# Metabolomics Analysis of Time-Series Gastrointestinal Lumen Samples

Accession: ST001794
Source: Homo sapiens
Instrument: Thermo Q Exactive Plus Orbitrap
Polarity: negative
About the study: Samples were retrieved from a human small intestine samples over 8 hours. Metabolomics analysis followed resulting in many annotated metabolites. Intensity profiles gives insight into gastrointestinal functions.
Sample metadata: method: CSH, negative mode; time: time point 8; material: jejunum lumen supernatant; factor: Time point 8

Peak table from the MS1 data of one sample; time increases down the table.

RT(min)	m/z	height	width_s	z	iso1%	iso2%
0.44	256.1903	2.0e5	2	-	-	-
0.44	483.1281	1.9e5	3	-	-	-
0.44	391.1014	1.7e5	3	-	-	-
0.44	197.1167	1.7e5	2	-	-	-
0.45	317.0650	1.0e6	3	-	-	-
0.45	305.1590	1.0e6	3	1	8	-
0.45	329.2318	5.9e5	3	-	-	-
0.45	199.1324	4.9e5	3	-	-	-
0.45	415.1015	4.9e5	4	-	-	-
0.45	285.1804	4.6e5	3	-	-	-
0.45	469.1116	4.2e5	5	-	-	-
0.45	245.1382	3.8e5	2	-	-	-
0.45	240.1340	3.4e5	3	-	-	-
0.45	467.0956	3.2e5	3	-	-	-
0.45	391.1956	3.1e5	2	-	-	-
0.45	393.1171	2.8e5	3	-	-	-
0.45	445.2055	2.6e5	3	-	-	-
0.45	185.1166	2.4e5	3	-	-	-
0.45	291.1435	2.3e5	2	-	-	-
0.45	191.0334	2.0e5	3	-	-	-
0.45	241.0703	1.8e5	3	-	-	-
0.45	323.1843	1.6e5	2	-	-	-
0.46	205.0426	9.7e5	4	-	-	-
0.46	212.0199	8.5e5	4	-	-	-
0.46	333.0599	4.9e5	4	-	-	-
0.46	379.2066	4.0e5	2	-	-	-
0.46	325.2002	2.9e5	3	-	-	-
0.46	327.2160	2.4e5	3	-	-	-
0.46	124.8227	2.3e5	2	-	-	-
0.46	355.1624	2.3e5	1	-	-	-
0.46	291.0860	1.9e5	2	-	-	-
0.46	133.0277	1.9e5	5	-	-	-
0.46	115.0746	1.9e5	3	-	-	-
0.46	371.0748	1.6e5	2	-	-	-
0.46	423.0006	1.5e5	2	-	-	-
0.46	243.1713	1.2e5	2	-	-	-
0.46	784.3878	7.8e5	2	-	-	-
0.46	580.2898	7.5e5	2	1	37	-
0.46	124.5715	6.5e5	2	-	-	-
0.46	465.3197	5.4e5	2	-	-	-
0.46	211.1323	4.8e5	3	-	-	-
0.46	121.0277	4.8e5	3	-	-	-
0.46	146.0230	4.7e5	3	-	-	-
0.46	554.3125	4.5e5	1	-	-	-
0.46	307.0445	4.4e5	8	-	-	-
0.46	516.2895	4.1e5	3	-	-	-
0.46	512.3023	4.0e5	2	-	-	-
0.46	612.3100	4.0e5	3	-	-	-
0.46	124.5744	3.4e5	2	-	-	-
0.46	315.0495	2.6e5	5	-	-	-
0.46	223.1326	2.4e5	3	-	-	-
0.47	283.1089	1.1e6	2	-	-	-
0.47	135.0433	7.4e5	3	-	-	-
0.47	509.3094	4.1e5	2	-	-	-
0.47	144.0437	4.0e5	2	-	-	-
0.47	309.1692	3.1e5	2	-	-	-
0.48	285.0390	1.2e6	8	1	19	-
0.48	212.0143	1.0e6	3	-	-	-
0.48	270.2061	6.2e5	2	-	-	-
0.48	293.1742	5.9e5	2	-	-	-
0.48	141.0903	2.8e5	3	-	-	-
0.48	267.0650	2.6e5	4	-	-	-
0.48	327.0859	2.1e5	3	-	-	-
0.48	213.1479	2.1e5	2	-	-	-
0.48	197.0460	2.0e5	3	-	-	-
0.48	379.1277	1.7e5	2	-	-	-
0.48	177.0176	1.6e5	6	-	-	-
0.49	126.9995	9.9e5	10	-	-	-
0.49	269.0443	9.4e5	2	-	-	-
0.49	138.0178	6.8e5	2	-	-	-
0.49	299.0545	2.2e5	2	-	-	-
0.49	373.0309	1.6e5	5	-	-	-
0.49	334.9615	1.6e5	2	-	-	-
0.49	469.3623	4.9e5	2	-	-	-
0.49	291.0061	1.4e5	4	-	-	-
0.49	311.0545	1.2e5	5	-	-	-
0.50	398.0708	5.4e5	9	-	-	-
0.50	177.0539	2.5e5	2	-	-	-
0.50	285.1693	2.3e5	4	-	-	-
0.50	141.0181	2.1e5	7	-	-	-
0.51	551.3022	1.4e6	2	1	29	-
0.51	150.0002	3.5e5	2	-	-	-
0.51	135.0281	3.4e5	12	-	-	-
0.51	239.1274	2.4e5	2	-	-	-
0.51	273.0755	2.4e5	2	-	-	-
0.51	217.0280	1.4e5	6	-	-	-
0.52	212.1322	1.1e6	4	1	11	-
0.52	313.1179	1.3e5	2	-	-	-
0.52	155.1060	1.1e6	3	1	11	-
0.52	309.2056	6.9e5	2	-	-	-
0.52	167.0597	6.3e5	2	-	-	-
0.52	631.3825	3.4e5	2	1	33	-
0.52	385.2576	2.3e5	2	-	-	-
0.52	347.1977	2.3e5	2	-	-	-
0.53	538.3181	3.2e5	2	-	-	-
0.53	549.2860	2.9e5	2	-	-	-
0.54	212.9251	2.7e5	4	-	-	-
0.54	211.2263	1.7e5	5	-	-	-
0.54	125.8983	1.3e5	7	-	-	-
0.55	540.3340	5.8e5	2	1	35	-
0.55	375.2399	1.8e5	2	-	-	-
0.55	449.2521	1.6e5	2	-	-	-
0.55	212.0990	1.4e5	6	-	-	-
0.55	176.9476	5.7e5	54	-	-	-
0.55	249.1482	4.5e5	2	-	-	-
0.56	143.0484	1.2e6	2	1	12	-
0.56	174.9521	9.7e5	54	-	-	-
0.56	234.9193	3.5e5	14	-	-	-
0.56	313.2370	2.1e5	4	-	-	-
0.56	142.9771	2.0e5	3	-	-	-
0.56	167.1060	1.6e5	3	-	-	-
0.56	354.0895	1.3e5	7	-	-	-
0.57	335.2211	4.5e5	3	1	22	-
0.57	541.3182	2.2e5	2	-	-	-
0.57	307.1900	2.0e5	2	-	-	-
0.58	212.1275	1.1e6	4	1	11	-
0.58	288.9074	2.9e5	51	-	-	-
0.58	275.1640	1.8e5	2	-	-	-
0.58	393.2244	1.7e5	3	-	-	-
0.58	132.8661	1.4e5	3	-	-	-
0.58	327.2162	1.4e5	3	-	-	-
0.58	419.2188	2.0e5	2	-	-	-
0.58	443.2631	1.9e5	2	-	-	-
0.58	381.2264	1.6e5	2	-	-	-
0.58	347.0519	1.3e5	4	-	-	-
0.59	457.2107	2.0e5	3	-	-	-
0.59	315.1951	1.3e5	2	-	-	-
0.60	359.1821	2.4e5	2	-	-	-
0.60	181.1218	2.2e5	7	-	-	-
0.61	353.0861	6.9e5	16	-	-	-
0.61	255.1951	1.2e5	2	-	-	-
0.63	232.9232	1.2e6	14	-	-	-
0.63	499.3077	7.8e5	2	1	27	-
0.63	315.2524	2.7e5	4	-	-	-
0.64	286.9105	5.3e5	13	-	-	-
0.64	292.8900	3.1e5	14	-	-	-
0.64	156.9417	3.0e5	54	-	-	-
0.64	233.9226	2.5e5	12	-	-	-
0.64	259.1357	2.3e5	2	-	-	-
0.64	476.2300	2.1e5	2	-	-	-
0.64	261.0660	1.6e5	2	-	-	-
0.65	421.2343	8.8e5	3	1	25	24
0.65	445.2785	7.3e5	3	1	31	-
0.65	437.2293	1.4e5	3	-	-	-
0.65	148.1114	1.3e5	4	-	-	-
0.66	313.1795	1.3e6	2	1	20	-
0.66	183.1374	1.3e6	4	1	10	-
0.66	291.1951	6.5e5	3	-	-	-
0.66	385.2580	1.7e5	3	-	-	-
0.66	267.1954	2.6e5	3	-	-	-
0.66	207.1374	1.6e5	2	-	-	-
0.67	551.3026	6.1e5	2	-	-	-
0.67	191.1061	2.6e5	2	-	-	-
0.67	212.9261	2.6e5	5	-	-	-
0.67	116.9268	2.0e5	11	-	-	-
0.67	211.2256	1.9e5	4	-	-	-
0.68	431.2184	1.0e6	2	1	27	25
0.68	314.9262	3.0e5	49	-	-	-
0.69	212.0142	1.0e6	4	1	11	-
0.69	212.0478	1.4e5	5	-	-	-
0.69	279.1622	4.3e5	1	-	-	-
0.70	309.1726	6.2e5	2	-	-	-
0.70	476.2758	2.7e5	2	-	-	-
0.71	329.2105	6.4e5	2	-	-	-
0.71	309.2057	6.2e5	2	-	-	-
0.71	419.2187	5.7e5	5	1	26	29
0.71	443.2628	5.6e5	4	-	-	-
0.72	485.1316	3.6e5	3	-	-	-
0.72	393.1700	2.4e5	3	-	-	-
0.72	212.1320	1.1e6	2	-	-	-
0.72	427.2679	2.9e5	2	-	-	-
0.72	403.2238	2.3e5	3	-	-	-
0.73	444.2661	1.4e5	5	-	-	-
0.74	399.2732	7.8e5	2	-	-	-
0.74	535.3072	3.4e5	4	1	37	-
0.74	377.2290	3.4e5	2	-	-	-
0.75	139.0051	2.8e5	2	-	-	-
0.75	365.2313	2.7e5	2	-	-	-
0.75	331.2030	2.7e5	2	-	-	-
0.75	212.0513	2.3e5	23	-	-	-
0.75	212.0989	2.0e5	5	-	-	-
0.75	236.9149	1.9e5	8	-	-	-
0.75	401.2079	1.6e5	2	-	-	-
0.75	339.1982	1.3e6	2	-	-	-
0.75	488.8926	1.1e6	1	-	-	-
0.75	432.8656	9.7e5	1	-	-	-
0.75	318.9029	8.5e5	2	-	-	-
0.75	317.2105	7.4e5	1	-	-	-
0.75	171.1373	7.3e5	2	-	-	-
0.75	490.8892	7.0e5	1	-	-	-
0.75	316.9058	6.8e5	2	-	-	-
0.75	257.1533	6.7e5	1	-	-	-
0.75	486.8954	5.7e5	1	-	-	-
0.75	320.9000	4.5e5	2	-	-	-
0.75	195.1374	4.3e5	2	-	-	-
0.75	379.2446	4.2e5	1	-	-	-
0.75	466.8449	4.1e5	1	-	-	-
0.75	209.1531	4.0e5	1	-	-	-
0.75	464.8479	3.5e5	1	-	-	-
0.75	282.9266	3.4e5	1	-	-	-
